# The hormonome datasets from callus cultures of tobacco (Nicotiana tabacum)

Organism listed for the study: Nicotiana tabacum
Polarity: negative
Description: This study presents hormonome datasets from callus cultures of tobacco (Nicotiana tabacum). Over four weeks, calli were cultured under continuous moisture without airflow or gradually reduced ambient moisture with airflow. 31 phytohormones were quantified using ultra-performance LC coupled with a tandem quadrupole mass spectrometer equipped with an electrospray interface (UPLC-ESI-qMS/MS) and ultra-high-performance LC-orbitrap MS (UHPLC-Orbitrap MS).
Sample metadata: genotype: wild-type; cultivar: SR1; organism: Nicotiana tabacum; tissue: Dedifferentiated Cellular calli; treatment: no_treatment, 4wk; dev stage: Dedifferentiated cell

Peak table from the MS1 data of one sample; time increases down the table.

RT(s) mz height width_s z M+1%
848 263.087 1.4e3 4 - -
848 269.082 1.7e3 8 - -
850 263.069 1.3e3 4 - -
854 263.069 1.2e3 3 - -
856 263.035 1.2e3 4 - -
857 269.176 8.2e4 8 - -
860 269.067 1.8e3 13 - -
860 269.017 1.6e3 2 - -
861 269.082 1.7e3 8 - -
863 263.020 7.7e2 2 - -
864 269.059 1.1e3 3 - -
864 263.083 3.1e3 6 - -
865 269.067 1.8e3 5 - -
865 268.999 1.8e3 10 - -
866 263.006 2.1e4 6 - -
866 269.077 1.8e3 4 - -
868 263.140 2.1e3 10 - -
872 209.061 1.1e3 3 - -
873 214.072 1.2e3 3 - -
874 209.013 1.4e3 5 - -
875 214.153 1.2e3 3 - -
876 209.056 1.5e3 6 - -
876 214.117 1.4e5 6 - -
878 214.003 1.9e3 9 - -
878 209.014 1.1e3 2 - -
880 209.056 1.5e3 15 - -
881 214.145 2.6e5 6 - -
883 214.135 1.5e3 4 - -
883 214.088 2.6e3 6 - -
885 209.067 1.0e4 149 - -
888 214.063 1.3e3 10 - -
890 214.150 2.6e3 4 - -
891 208.985 1.7e3 29 - -
891 209.014 1.5e3 6 - -
894 209.101 8.1e3 8 - -
895 214.036 1.2e3 6 - -
896 214.109 1.5e4 8 - -
897 209.061 1.8e3 4 - -
898 214.072 1.0e3 4 - -
899 214.063 1.3e3 7 - -
903 209.014 1.4e3 8 - -
905 209.082 3.7e4 10 - -
907 209.155 2.0e3 9 - -
908 208.984 1.8e3 4 - -
909 214.117 7.4e4 6 - -
911 214.149 1.0e6 7 - -
914 214.188 1.0e3 4 - -
914 209.119 1.4e5 7 - -
915 214.109 2.0e3 8 - -
916 214.003 1.9e3 5 - -
916 214.036 1.1e3 3 - -
917 209.102 1.2e3 3 - -
917 214.072 1.1e3 3 - -
919 214.073 1.1e3 7 - -
919 209.155 2.4e3 16 - -
924 209.059 1.0e3 2 - -
924 214.088 1.0e5 7 - -
926 209.057 1.5e3 9 - -
930 209.102 8.1e2 4 - -
931 214.062 1.4e3 2 - -
933 214.081 9.8e2 3 - -
934 209.102 8.5e2 2 - -
935 209.013 9.5e2 4 - -
936 214.036 1.1e3 8 - -
939 214.072 9.8e2 10 - -
939 209.101 8.3e2 3 - -
940 214.063 1.5e3 14 - -
940 209.014 1.3e3 3 - -
942 208.985 1.1e3 2 - -
942 209.021 7.0e2 3 - -
943 214.036 1.2e3 3 - -
944 209.082 1.8e4 9 - -
944 214.154 9.9e2 3 - -
945 209.056 1.4e3 5 - -
947 214.150 1.8e3 5 - -
947 208.985 1.2e3 6 - -
948 214.088 1.3e3 5 - -
949 214.072 1.1e3 9 - -
952 209.095 9.6e3 4 - -
953 214.003 1.5e3 4 - -
953 214.036 1.2e3 8 - -
953 214.063 1.7e3 6 - -
953 209.110 2.2e3 5 - -
954 214.088 1.1e3 3 - -
955 209.101 4.8e5 7 - -
955 214.150 1.3e3 6 - -
957 209.093 2.9e3 3 - -
959 209.057 1.5e3 13 - -
961 214.182 1.4e3 2 - -
961 209.013 1.5e3 7 - -
962 208.940 2.4e3 11 - -
963 209.095 5.1e3 5 - -
963 214.036 1.1e3 4 - -
963 214.080 9.7e2 2 - -
966 209.072 1.7e4 8 - -
967 214.088 1.2e3 6 - -
967 209.101 7.9e5 8 - -
967 209.082 3.5e5 7 - -
968 214.072 9.7e2 3 - -
969 214.109 2.4e3 11 - -
970 209.021 1.1e3 2 - -
970 214.088 1.5e3 3 - -
972 209.046 8.7e3 149 - -
972 209.009 4.4e3 149 - -
975 214.003 1.8e3 5 - -
983 208.985 1.4e3 25 - -
987 209.155 3.5e3 10 - -
987 214.145 1.1e4 14 - -
987 214.063 1.4e3 11 - -
987 209.013 1.1e3 6 - -
988 214.088 2.3e3 14 - -
989 209.118 1.6e4 40 - -
990 214.150 1.1e3 4 - -
991 214.036 1.2e3 5 - -
992 214.051 5.0e2 2 - -
994 214.080 1.0e3 3 - -
998 209.014 1.2e3 5 - -
999 214.063 1.7e3 4 - -
1001 209.057 2.4e3 10 - -
1001 214.072 9.4e2 4 - -
1002 214.153 2.8e3 10 - -
1003 214.109 1.9e3 19 - -
1004 209.013 1.5e3 7 - -
1004 214.062 1.3e3 5 - -
1004 214.072 9.7e2 2 - -
1004 214.088 9.0e2 3 - -
1005 208.985 1.8e3 3 - -
1006 208.940 2.9e3 27 - -
1008 209.155 1.6e3 10 - -
1009 214.072 1.1e3 3 - -
1011 214.149 8.7e2 2 - -
1013 214.036 1.1e3 8 - -
1013 214.080 6.0e2 2 - -
1014 214.088 9.6e2 6 - -
1015 214.072 1.3e3 5 - -
1019 214.088 8.7e2 2 - -
1021 331.071 3.8e3 4 - -
1022 333.168 7.9e3 3 - -
1022 333.229 1.8e3 4 - -
1023 331.156 4.6e3 5 - -
1023 333.219 2.3e3 3 - -
1023 331.168 2.3e3 4 - -
1025 333.208 1.6e3 2 - -
1025 331.131 9.4e3 8 - -
1026 331.148 6.3e3 7 - -
1028 331.177 1.1e5 9 - -
1029 333.208 3.1e3 3 - -
1030 333.182 4.4e3 6 - -
1030 333.111 2.9e3 4 - -
1032 331.140 1.2e4 19 - -
1035 333.120 3.1e3 18 - -
1036 331.249 1.2e4 5 - -
1037 333.147 7.4e3 9 - -
1037 331.192 1.6e3 2 - -
1038 333.208 1.8e3 6 - -
1040 333.099 1.7e3 3 - -
1041 331.167 6.4e3 14 - -
1041 333.156 6.0e3 43 - -
1042 331.148 1.0e4 7 - -
1043 333.192 6.2e4 6 - -
1045 331.203 2.2e4 8 - -
1045 333.099 1.4e3 3 - -
1047 333.031 6.1e3 8 - -
1048 333.208 1.8e3 7 - -
1050 333.245 1.7e4 8 - -
1050 333.120 2.6e3 8 - -
1050 331.240 2.2e6 8 - -
1052 331.148 4.8e3 6 - -
1052 331.104 4.3e3 26 - -
1055 331.131 2.4e3 2 - -
1058 333.100 2.6e3 4 - -
1060 333.110 6.1e3 8 - -
1060 333.245 6.0e3 7 - -
1061 331.240 7.8e5 6 - -
1063 333.192 5.9e4 8 - -
1064 333.120 3.3e3 16 - -
1064 333.100 1.9e3 5 - -
1065 331.148 9.1e3 8 - -
1066 331.000 1.3e4 89 - -
1066 331.192 1.7e3 2 - -
1067 333.208 1.6e3 2 - -
1067 333.219 1.3e3 3 - -
1073 331.177 9.2e4 17 - -
1074 333.099 1.2e3 2 - -
1074 331.203 6.3e4 6 - -
1078 331.121 4.9e3 19 - -
1080 333.168 2.2e6 6 - -
1081 331.250 1.5e4 8 - -
1081 331.167 1.0e4 9 - -
1082 333.151 9.6e3 6 - -
1082 331.156 1.5e4 8 - -
1083 331.095 2.6e3 5 - -
1083 333.207 2.8e3 5 - -
1083 331.192 2.1e3 4 - -
1085 333.120 2.3e3 6 - -
1086 333.284 2.2e3 6 - -
1090 333.100 1.5e3 6 - -
1091 331.015 1.7e3 4 - -
1093 331.015 1.1e3 2 - -
1094 331.051 9.3e2 2 - -
1095 333.075 2.5e3 11 - -
1097 331.155 2.0e4 11 - -
1097 333.208 1.8e3 3 - -
1098 331.177 1.2e5 10 - -
1098 333.182 3.1e3 8 - -
1099 333.157 5.6e3 23 - -
1099 333.120 3.2e3 11 - -
1101 333.208 2.1e3 3 - -
1101 331.203 5.3e3 10 - -
1103 331.131 3.1e3 2 - -
1105 333.207 2.1e3 3 - -
1106 331.192 2.4e3 8 - -
1107 333.192 2.5e4 7 - -
1107 333.229 4.6e3 14 - -
1108 331.131 1.6e3 4 - -
1109 331.167 2.2e3 9 - -
1112 322.151 2.8e3 5 - -
1114 328.222 5.3e5 8 - -
1118 322.203 1.9e3 3 - -
1121 328.177 4.7e3 10 - -
1121 328.149 4.6e3 9 - -
1126 328.248 1.5e3 3 - -
1127 328.196 1.6e3 5 - -
1129 328.140 5.1e3 6 - -
1129 328.053 1.7e3 3 - -
1130 322.130 2.1e3 4 - -
1130 328.119 3.0e3 6 - -
1132 328.223 6.3e5 8 - -
1136 322.100 2.2e3 3 - -
1136 322.187 7.5e3 7 - -
1138 328.053 1.3e3 3 - -
1138 322.138 3.9e3 4 - -
1141 322.143 4.1e3 3 - -
1142 322.239 4.0e3 6 - -
1142 322.203 3.3e3 19 - -
1142 322.130 1.3e3 5 - -
1143 322.094 1.3e3 4 - -
1145 328.149 3.9e3 10 - -
1148 322.094 1.9e3 7 - -
1149 322.139 4.2e3 8 - -
1150 328.120 3.3e3 6 - -
1150 322.130 1.4e3 2 - -
1151 328.130 2.4e3 3 - -
1151 322.152 1.3e3 3 - -
1152 322.167 4.7e3 11 - -
1154 328.130 1.6e3 3 - -
1156 322.130 1.4e3 4 - -
1158 328.222 3.7e5 8 - -
1161 328.149 2.0e3 3 - -
1162 328.177 3.2e3 11 - -
1162 322.211 1.7e3 6 - -
1163 328.052 1.7e3 2 - -
1164 322.151 1.5e3 3 - -
1165 328.120 2.8e3 9 - -
1165 328.157 1.4e3 2 - -
1166 322.094 1.3e3 4 - -
1167 322.143 4.5e3 11 - -
1169 322.151 1.6e3 2 - -
1170 322.175 8.0e3 21 - -
1171 322.107 2.2e3 7 - -
1172 322.130 2.5e3 15 - -
1173 328.223 5.7e6 7 - -
1174 322.203 6.1e5 8 - -
1175 328.185 2.6e4 12 - -
1182 322.130 1.8e3 3 - -
1182 322.151 1.0e3 3 - -
1184 328.120 3.2e3 18 - -
1184 328.249 2.5e3 4 - -
1187 322.143 6.1e3 5 - -
1187 328.177 2.2e3 22 - -
1187 322.151 1.3e3 4 - -
1188 328.149 1.7e3 3 - -
1190 322.175 8.8e3 9 - -
1191 322.115 1.9e3 2 - -
1194 322.094 1.2e3 3 - -
1195 328.213 2.9e3 3 - -
1197 322.211 3.6e3 9 - -
1197 322.188 1.3e4 6 - -
1201 328.149 4.1e3 8 - -
1203 328.177 1.8e3 7 - -
1206 322.136 2.3e4 9 - -
1208 322.166 2.8e3 14 - -
1210 328.140 8.9e3 10 - -
1212 328.213 2.8e3 3 - -
1213 322.212 1.4e3 4 - -
1217 322.143 4.1e3 5 - -
1222 322.166 2.3e3 5 - -
1223 328.177 2.1e3 14 - -
1227 322.166 2.1e3 3 - -
